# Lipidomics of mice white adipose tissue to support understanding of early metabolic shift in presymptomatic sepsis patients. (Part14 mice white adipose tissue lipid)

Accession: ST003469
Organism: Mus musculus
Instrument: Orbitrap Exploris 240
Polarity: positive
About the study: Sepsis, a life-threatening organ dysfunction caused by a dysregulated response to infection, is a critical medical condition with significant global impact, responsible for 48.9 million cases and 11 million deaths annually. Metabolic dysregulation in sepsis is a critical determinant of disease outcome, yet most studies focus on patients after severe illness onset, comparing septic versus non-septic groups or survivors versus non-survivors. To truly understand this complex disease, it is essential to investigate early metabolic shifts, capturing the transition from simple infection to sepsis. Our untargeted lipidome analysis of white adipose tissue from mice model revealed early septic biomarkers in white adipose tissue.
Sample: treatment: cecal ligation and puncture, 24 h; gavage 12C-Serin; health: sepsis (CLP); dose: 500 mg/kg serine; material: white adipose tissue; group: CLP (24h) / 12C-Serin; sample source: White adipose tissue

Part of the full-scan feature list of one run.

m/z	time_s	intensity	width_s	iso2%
824.767	965	6.1e5	3	-
910.787	965	1.8e6	5	-
768.708	965	1.5e6	5	-
1452.478	966	8.6e5	2	-
297.082	966	3.1e5	10	-
438.379	967	4.7e5	12	-
918.836	967	9.0e5	3	-
1063.302	968	1.7e6	3	-
211.691	968	6.7e5	3	-
575.504	969	2.3e6	6	-
218.196	969	1.6e6	6	-
573.488	969	1.3e6	3	-
855.742	969	2.3e6	5	-
218.446	969	1.2e6	5	-
913.796	970	3.3e6	4	-
601.519	970	2.3e6	5	-
218.189	970	1.0e6	7	-
599.504	971	2.3e6	3	-
224.700	971	2.1e6	5	-
912.799	971	1.7e6	5	-
224.950	971	1.6e6	4	-
227.451	971	1.4e6	7	-
224.693	971	1.3e6	5	-
922.722	971	1.4e6	6	-
224.944	971	1.1e6	4	-
948.800	973	2.3e6	6	-
782.722	973	1.1e6	5	-
808.739	974	2.6e6	5	22
952.833	974	2.2e6	4	-
864.799	974	1.1e6	5	-
978.851	974	8.2e5	3	-
1287.850	974	5.4e5	2	-
1427.390	974	5.0e5	3	-
1425.391	974	4.9e5	3	-
361.366	974	3.2e5	11	-
929.757	975	2.8e6	4	23
966.847	975	2.2e6	5	-
867.684	975	4.0e5	3	-
943.716	975	2.9e5	2	-
764.574	975	2.9e5	8	-
